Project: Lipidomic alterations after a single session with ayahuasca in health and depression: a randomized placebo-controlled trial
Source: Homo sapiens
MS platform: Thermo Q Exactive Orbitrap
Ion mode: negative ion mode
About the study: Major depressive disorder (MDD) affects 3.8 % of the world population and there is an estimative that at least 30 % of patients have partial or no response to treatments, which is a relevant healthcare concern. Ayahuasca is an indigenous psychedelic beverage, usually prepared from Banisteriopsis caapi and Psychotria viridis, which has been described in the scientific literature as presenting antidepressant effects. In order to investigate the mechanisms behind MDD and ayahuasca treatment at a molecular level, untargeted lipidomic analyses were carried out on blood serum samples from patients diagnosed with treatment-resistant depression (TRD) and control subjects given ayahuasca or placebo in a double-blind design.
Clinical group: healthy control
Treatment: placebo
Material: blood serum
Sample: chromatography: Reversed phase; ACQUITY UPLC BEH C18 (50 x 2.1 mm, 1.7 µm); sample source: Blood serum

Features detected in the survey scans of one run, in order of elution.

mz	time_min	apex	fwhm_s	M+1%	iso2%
141.011	6.28	2.5e5	17	-	-
412.874	6.28	7.9e4	24	-	-
142.012	6.28	7.4e4	15	-	-
117.056	6.30	7.9e4	24	-	-
403.306	6.32	3.3e5	6	28	-
224.023	6.32	8.7e4	61	-	-
231.087	6.32	7.6e4	30	-	-
118.041	6.33	9.6e4	7	-	-
490.873	6.33	8.9e4	14	-	-
237.951	6.33	8.6e4	90	-	-
141.011	6.34	2.5e5	11	-	-
127.076	6.34	7.6e4	24	-	-
125.900	6.35	9.4e4	79	-	-
371.171	6.35	7.9e4	7	-	-
146.960	6.36	1.3e5	15	-	-
285.207	6.36	8.3e4	45	-	-
171.066	6.36	7.7e4	15	-	-
364.928	6.38	1.0e5	115	-	-
286.951	6.38	7.6e4	32	-	-
816.576	6.38	7.6e4	10	-	-
408.870	6.39	9.9e4	69	-	-
336.952	6.39	7.6e4	13	-	-
206.980	6.40	8.5e4	21	-	-
157.036	6.40	7.5e4	54	-	-
465.342	6.41	1.7e5	8	-	-
146.972	6.41	1.7e5	52	-	-
290.906	6.41	8.7e4	61	-	-
492.246	6.41	7.6e4	18	-	-
217.090	6.44	1.1e5	15	-	-
512.838	6.44	7.4e4	16	-	-
141.063	6.45	1.1e5	10	-	-
241.181	6.45	9.9e4	32	-	-
131.061	6.45	8.0e4	6	-	-
280.236	6.46	8.0e4	18	-	-
472.917	6.46	7.7e4	12	-	-
141.011	6.48	2.6e5	21	-	-
163.040	6.48	1.1e5	37	-	-
259.155	6.49	9.8e4	22	-	-
116.080	6.49	8.1e4	12	-	-
569.222	6.50	8.0e4	13	-	-
257.240	6.51	7.8e4	8	-	-
568.948	6.51	7.3e4	17	-	-
301.166	6.52	8.0e4	15	-	-
213.016	6.52	7.9e4	27	-	-
216.994	6.54	2.9e5	81	-	-
211.931	6.55	9.1e4	21	-	-
140.974	6.55	8.8e4	4	-	-
149.061	6.55	7.7e4	29	-	-
251.148	6.55	7.3e4	21	-	-
469.885	6.56	1.6e5	113	-	-
580.362	6.57	1.0e5	10	-	-
189.979	6.57	8.6e4	76	-	-
139.007	6.59	7.7e4	29	-	-
146.960	6.60	1.2e5	10	-	-
246.994	6.60	9.4e4	39	-	-
301.011	6.61	1.2e5	68	-	-
387.203	6.61	8.8e4	42	-	-
131.061	6.61	7.6e4	17	-	-
316.925	6.61	7.6e4	7	-	-
216.989	6.62	1.4e5	30	-	-
311.296	6.62	1.2e5	12	-	-
375.166	6.62	8.3e4	35	-	-
217.087	6.65	1.4e5	20	-	-
219.999	6.65	9.8e4	18	-	-
217.108	6.65	8.6e4	24	-	-
289.909	6.66	1.2e5	157	-	-
142.910	6.66	9.5e4	85	-	-
591.280	6.66	8.4e4	28	-	-
406.936	6.67	8.4e4	24	-	-
357.192	6.67	7.5e4	3	-	-
157.994	6.67	7.3e4	29	-	-
300.081	6.70	1.1e5	24	-	-
141.024	6.71	1.1e5	51	-	-
145.087	6.71	8.6e4	69	-	-
407.282	6.71	7.5e4	21	-	-
140.986	6.72	9.0e4	50	-	-
225.113	6.72	8.2e4	21	-	-
356.977	6.72	7.9e4	18	-	-
141.012	6.73	2.3e5	26	-	-
146.960	6.73	1.2e5	7	-	-
336.894	6.73	1.0e5	51	-	-
229.144	6.73	9.8e4	8	-	-
352.949	6.73	9.6e4	47	-	-
434.932	6.74	1.0e5	72	-	-
146.918	6.74	8.1e4	111	-	-
550.840	6.74	7.6e4	6	-	-
117.056	6.77	9.3e4	41	-	-
331.176	6.77	7.8e4	26	-	-
211.098	6.77	7.5e4	12	-	-
257.240	6.78	7.4e4	12	-	-
492.246	6.79	7.8e4	7	-	-
216.918	6.81	1.5e5	71	-	-
412.874	6.81	8.8e4	7	-	-
358.950	6.81	7.9e4	6	-	-
188.972	6.82	7.7e4	37	-	-
445.243	6.82	7.3e4	14	-	-
345.155	6.82	7.3e4	16	-	-
146.960	6.83	1.3e5	4	-	-
217.090	6.83	9.7e4	11	-	-
139.007	6.83	8.5e4	9	-	-
572.805	6.83	7.9e4	8	-	-
431.228	6.84	1.0e5	13	-	-
229.108	6.84	9.6e4	46	-	-
209.004	6.84	9.5e4	29	-	-
255.961	6.84	8.2e4	36	-	-
361.187	6.84	7.8e4	16	-	-
372.865	6.84	7.3e4	23	-	-
259.119	6.85	7.5e4	12	-	-
183.005	6.85	7.3e4	10	-	-
141.011	6.87	2.6e5	33	-	-
146.960	6.88	1.3e5	6	-	-
557.457	6.88	9.2e4	13	-	-
300.081	6.88	8.7e4	24	-	-
469.311	6.88	8.4e4	29	-	-
399.239	6.88	7.5e4	4	-	-
465.334	6.89	1.1e5	4	-	-
568.226	6.89	8.0e4	34	-	-
127.076	6.92	7.8e4	18	-	-
517.003	6.92	7.7e4	12	-	-
249.150	6.92	7.3e4	29	-	-
219.999	6.93	8.2e4	24	-	-
187.134	6.94	9.8e4	32	-	-
280.236	6.94	7.9e4	11	-	-
512.838	6.94	7.7e4	9	-	-
216.989	6.95	1.3e5	29	-	-
543.229	6.95	9.1e4	34	-	-
227.092	6.95	7.9e4	13	-	-
231.087	6.95	7.9e4	28	-	-
176.981	6.97	1.0e5	89	-	-
217.021	6.97	8.2e4	14	-	-
141.026	6.97	7.5e4	16	-	-
140.972	6.99	1.3e5	51	-	-
372.866	6.99	8.6e4	6	-	-
480.309	7.01	9.5e4	8	-	-
155.108	7.01	9.4e4	29	-	-
530.302	7.01	7.7e4	12	-	-
130.992	7.03	1.6e5	121	-	-
169.017	7.03	9.2e4	21	-	-
116.080	7.03	8.2e4	16	-	-
139.007	7.03	7.7e4	24	-	-
213.016	7.03	7.4e4	19	-	-
356.977	7.04	9.5e4	21	-	-
123.056	7.04	7.9e4	11	-	-
245.103	7.04	7.5e4	31	-	-
424.856	7.04	7.4e4	20	-	-
636.349	7.05	2.9e5	12	38	-
435.861	7.05	8.3e4	21	-	-
513.303	7.05	7.4e4	7	-	-
171.066	7.06	8.7e4	13	-	-
157.994	7.06	7.6e4	15	-	-
403.307	7.08	1.1e5	8	-	-
844.606	7.08	1.1e5	18	-	-
451.876	7.08	8.4e4	18	-	-
406.936	7.08	8.3e4	26	-	-
100.934	7.08	7.6e4	9	-	-
712.336	7.08	7.3e4	10	-	-
393.278	7.09	2.5e5	7	-	-
361.012	7.09	7.9e4	26	-	-
375.203	7.09	7.4e4	27	-	-
407.265	7.09	7.3e4	18	-	-
395.275	7.10	1.1e5	6	-	-
469.312	7.10	7.9e4	12	-	-
230.028	7.11	8.2e4	54	-	-
146.972	7.13	1.7e5	29	-	-
142.012	7.14	8.6e4	27	-	-
134.865	7.15	1.7e5	51	-	-
146.960	7.15	1.5e5	26	-	-
433.955	7.15	1.2e5	150	-	-
257.103	7.15	7.6e4	38	-	-
300.263	7.15	7.3e4	27	-	-
345.155	7.17	1.1e5	28	-	-
403.197	7.17	9.2e4	10	-	-
355.978	7.19	4.2e5	118	-	-
146.960	7.19	1.4e5	7	-	-
381.337	7.19	8.3e4	51	-	-
465.280	7.20	1.4e5	7	-	-
387.203	7.20	9.6e4	58	-	-
372.866	7.20	7.9e4	13	-	-
129.019	7.21	9.1e4	99	-	-
116.929	7.22	9.6e4	11	-	-
319.034	7.22	8.1e4	21	-	-
216.919	7.25	1.3e5	21	-	-
141.063	7.25	1.1e5	7	-	-
217.090	7.25	1.1e5	8	-	-
182.989	7.25	8.1e4	6	-	-
371.171	7.26	7.8e4	20	-	-
239.129	7.27	1.4e5	18	-	-
117.056	7.28	9.1e4	22	-	-
391.316	7.31	8.5e4	11	-	-
189.007	7.32	8.7e4	5	-	-
145.087	7.32	8.2e4	34	-	-
298.156	7.32	7.6e4	7	-	-
231.087	7.33	8.2e4	24	-	-
231.943	7.33	7.8e4	9	-	-
197.118	7.33	7.5e4	15	-	-
141.061	7.35	1.3e5	59	-	-
127.040	7.35	1.3e5	16	-	-
389.182	7.35	8.7e4	7	-	-
255.124	7.36	7.4e4	7	-	-
118.041	7.37	9.5e4	78	-	-
241.181	7.37	8.8e4	41	-	-
224.023	7.37	8.8e4	62	-	-
408.870	7.37	8.3e4	34	-	-
424.856	7.37	8.1e4	6	-	-
140.913	7.38	1.3e5	34	-	-
389.077	7.38	7.5e4	10	-	-
301.011	7.40	8.2e4	32	-	-
283.191	7.40	7.6e4	20	-	-
435.861	7.41	8.2e4	16	-	-
333.156	7.41	7.3e4	16	-	-
259.119	7.42	7.7e4	31	-	-
327.181	7.43	1.0e5	51	-	-
173.045	7.43	1.0e5	35	-	-
140.986	7.43	9.1e4	20	-	-
125.043	7.43	8.1e4	40	-	-
673.432	7.43	7.7e4	4	-	-
132.868	7.44	2.4e5	23	-	-
591.280	7.44	2.3e5	7	-	-
619.300	7.44	1.8e5	6	-	-
445.257	7.44	1.4e5	12	-	-
569.222	7.44	1.2e5	7	-	-
593.276	7.44	1.0e5	5	-	-
531.284	7.44	1.0e5	15	-	-
400.307	7.44	9.0e4	5	-	-
142.910	7.44	8.2e4	31	-	-
285.207	7.44	8.1e4	24	-	-
139.007	7.44	7.4e4	7	-	-
156.952	7.44	7.4e4	8	-	-
353.014	7.46	4.0e5	7	-	-
513.302	7.46	1.9e5	5	44	50
417.094	7.46	1.4e5	7	-	-
216.917	7.46	1.2e5	21	-	-
452.073	7.46	1.1e5	7	-	-
169.017	7.46	1.1e5	35	-	-
510.329	7.46	9.9e4	17	-	-
127.997	7.46	9.0e4	7	-	-
380.033	7.47	4.3e5	10	21	-
420.297	7.47	3.9e5	7	30	-
375.166	7.47	1.1e5	18	-	-
684.598	7.47	9.5e4	5	-	-
479.323	7.47	8.5e4	5	-	-
389.218	7.47	8.4e4	7	-	-
431.229	7.47	7.8e4	31	-	-
104.332	7.47	7.6e4	7	-	-
141.011	7.48	2.7e5	38	-	-
355.011	7.48	2.3e5	8	-	-
125.900	7.48	1.0e5	30	-	-
417.544	7.48	1.0e5	8	-	-
204.026	7.48	1.0e5	16	-	-
100.934	7.48	9.0e4	11	-	-
418.913	7.48	8.7e4	30	-	-
301.129	7.48	7.3e4	10	-	-
146.960	7.49	1.1e5	13	-	-
354.013	7.49	1.0e5	8	-	-
183.033	7.49	8.2e4	64	-	-
512.839	7.49	7.5e4	16	-	-
116.929	7.51	1.2e5	13	-	-
217.017	7.51	1.0e5	31	-	-
131.071	7.51	9.5e4	24	-	-
163.040	7.51	7.3e4	43	-	-
357.192	7.52	1.0e5	4	-	-
237.950	7.52	9.9e4	24	-	-
218.963	7.52	8.7e4	44	-	-
301.166	7.52	8.6e4	18	-	-
194.928	7.52	8.3e4	25	-	-
394.981	7.52	8.0e4	14	-	-
255.124	7.54	8.1e4	20	-	-
245.103	7.54	7.7e4	13	-	-
146.971	7.57	9.4e4	5	-	-
175.098	7.57	7.4e4	24	-	-
146.972	7.59	1.4e5	13	-	-
364.928	7.59	1.0e5	25	-	-
356.977	7.59	7.9e4	30	-	-
290.906	7.59	7.8e4	12	-	-
168.030	7.60	8.6e4	43	-	-
532.981	7.60	8.5e4	4	-	-
365.889	7.62	9.9e4	27	-	-
249.150	7.62	8.2e4	8	-	-
372.866	7.62	7.9e4	20	-	-
389.182	7.63	7.4e4	12	-	-
100.934	7.64	7.4e4	11	-	-
257.240	7.65	7.4e4	9	-	-
146.960	7.67	1.3e5	27	-	-
341.196	7.68	8.9e4	7	-	-
336.894	7.68	8.0e4	16	-	-
555.302	7.68	7.7e4	27	-	-
371.170	7.69	9.4e4	13	-	-
186.114	7.70	1.0e5	38	-	-
136.863	7.73	8.6e4	39	-	-
334.993	7.74	8.0e4	14	-	-
316.925	7.74	7.6e4	10	-	-
512.838	7.74	7.5e4	21	-	-
231.087	7.75	9.2e4	33	-	-
213.113	7.75	7.7e4	20	-	-
157.994	7.75	7.4e4	5	-	-
331.177	7.76	9.3e4	5	-	-
298.247	7.76	8.4e4	15	-	-
283.192	7.76	8.0e4	19	-	-
392.906	7.78	2.2e5	47	-	-
249.150	7.78	1.2e5	10	-	-
294.179	7.78	8.3e4	7	-	-
253.144	7.78	7.4e4	20	-	-
129.019	7.79	1.0e5	38	-	-
112.002	7.79	9.9e4	28	-	-
216.916	7.79	8.9e4	8	-	-
234.929	7.80	9.3e4	15	-	-
149.061	7.80	7.7e4	15	-	-
142.012	7.81	8.1e4	28	-	-
341.196	7.81	7.3e4	7	-	-
188.035	7.83	1.1e5	35	-	-
217.108	7.83	9.0e4	65	-	-
303.145	7.83	8.1e4	7	-	-
183.005	7.84	7.4e4	7	-	-
285.207	7.85	1.0e5	16	-	-
580.362	7.86	1.7e5	14	-	-
229.045	7.86	1.1e5	8	-	-
131.061	7.86	1.0e5	12	-	-
139.007	7.86	8.7e4	24	-	-
433.209	7.86	8.0e4	19	-	-
257.240	7.86	7.4e4	13	-	-
352.949	7.87	1.1e5	23	-	-
243.160	7.87	9.9e4	96	-	-
209.004	7.87	9.2e4	52	-	-
301.166	7.87	9.2e4	17	-	-
116.929	7.87	8.2e4	7	-	-
333.155	7.87	7.3e4	6	-	-
275.026	7.89	1.0e5	71	-	-
149.009	7.89	8.9e4	6	-	-
233.979	7.89	8.5e4	16	-	-
466.265	7.89	8.5e4	6	-	-
475.254	7.89	8.3e4	10	-	-
259.119	7.89	8.2e4	24	-	-
572.805	7.90	1.1e5	8	-	-
255.961	7.90	9.7e4	18	-	-
599.215	7.90	8.6e4	12	-	-
424.857	7.90	7.8e4	8	-	-
567.224	7.91	2.6e5	49	-	-
300.263	7.91	1.1e5	15	-	-
389.182	7.91	9.0e4	12	-	-
125.043	7.91	8.2e4	11	-	-
116.080	7.91	7.9e4	10	-	-
301.129	7.91	7.8e4	6	-	-
227.092	7.92	9.2e4	17	-	-
561.287	7.92	8.1e4	4	-	-
494.827	7.94	9.9e4	13	-	-
410.162	7.94	8.9e4	34	-	-
406.936	7.95	1.2e5	7	-	-
304.964	7.95	1.2e5	9	-	-
549.259	7.95	1.1e5	18	-	-
396.146	7.95	8.8e4	20	-	-
142.910	7.95	8.4e4	8	-	-
140.972	7.96	1.3e5	24	-	-
229.144	7.96	9.9e4	52	-	-
127.996	7.96	7.4e4	3	-	-
315.181	7.96	7.3e4	7	-	-
435.861	7.97	7.8e4	19	-	-
271.192	7.97	7.6e4	11	-	-
624.236	7.99	2.0e5	33	-	-
599.215	7.99	1.2e5	4	-	-
241.181	7.99	1.0e5	8	-	-
256.946	7.99	8.8e4	15	-	-
270.899	7.99	7.6e4	5	-	-
425.054	7.99	7.3e4	3	-	-
187.134	8.00	9.4e4	19	-	-
415.198	8.00	7.9e4	10	-	-
315.254	8.00	7.8e4	4	-	-
261.134	8.01	8.4e4	6	-	-
172.962	8.02	8.1e4	7	-	-
140.986	8.02	8.0e4	7	-	-
200.174	8.04	1.5e5	29	-	-
183.033	8.04	1.2e5	7	-	-
625.238	8.04	1.1e5	26	-	-
259.155	8.04	1.1e5	19	-	-
182.989	8.04	9.3e4	30	-	-
843.594	8.04	9.0e4	16	-	-
347.171	8.04	8.6e4	7	-	-
213.016	8.04	8.0e4	10	-	-
140.972	8.05	1.3e5	13	-	-
241.145	8.05	1.2e5	21	-	-
569.222	8.05	1.1e5	28	-	-
227.129	8.05	1.1e5	32	-	-
375.166	8.05	1.1e5	18	-	-
145.087	8.05	1.0e5	18	-	-
203.030	8.05	8.4e4	16	-	-
248.080	8.06	1.4e5	24	-	-
134.865	8.06	1.3e5	8	-	-
463.293	8.06	1.1e5	9	-	-
186.114	8.06	1.1e5	11	-	-
225.113	8.06	1.1e5	16	-	-
452.073	8.07	1.3e5	13	-	-
457.281	8.07	1.0e5	8	-	-
572.804	8.07	9.0e4	8	-	-
331.140	8.08	1.8e5	46	-	-
301.078	8.08	1.0e5	17	-	-
396.877	8.08	1.0e5	4	-	-
660.553	8.10	1.8e5	15	-	-
201.077	8.10	1.6e5	12	-	-
485.213	8.10	1.3e5	20	-	-
246.994	8.10	1.2e5	24	-	-
229.108	8.10	1.0e5	29	-	-
